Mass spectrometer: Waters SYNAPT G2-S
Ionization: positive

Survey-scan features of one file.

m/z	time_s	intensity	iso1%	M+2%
494.034	321	6.7e2	-	-
690.989	321	6.2e2	-	-
802.517	322	2.6e3	50	-
720.010	322	1.5e3	-	-
761.513	322	1.3e3	-	-
830.990	322	1.2e3	-	-
531.983	322	1.0e3	-	-
836.543	322	7.8e2	-	-
736.963	322	6.0e2	-	-
582.993	322	5.9e2	-	-
720.511	322	5.1e2	-	-
795.002	322	4.9e2	-	-
649.986	322	4.9e2	-	-
746.999	323	1.0e3	-	-
500.990	323	8.2e2	-	-
813.996	323	7.6e2	-	-
637.476	323	6.9e2	-	-
664.996	323	6.5e2	-	-
324.040	325	2.7e3	-	-
570.046	325	2.1e3	-	-
752.509	325	1.6e3	-	-
835.011	325	1.5e3	43	46
793.513	325	1.4e3	82	-
652.051	325	1.2e3	-	-
488.045	325	1.0e3	-	-
649.056	325	1.0e3	-	-
734.053	325	9.7e2	-	-
816.056	325	8.2e2	-	-
628.468	325	6.8e2	-	-
753.010	325	4.8e2	58	-
728.994	326	2.7e3	-	-
253.984	326	2.0e3	-	-
513.968	326	1.2e3	-	-
256.067	326	9.8e2	-	-
108.011	326	6.2e2	-	-
792.477	326	5.5e2	-	-
185.959	327	1.6e3	-	-
349.965	327	1.4e3	-	-
203.052	327	1.0e3	-	-
309.054	327	9.5e2	-	-
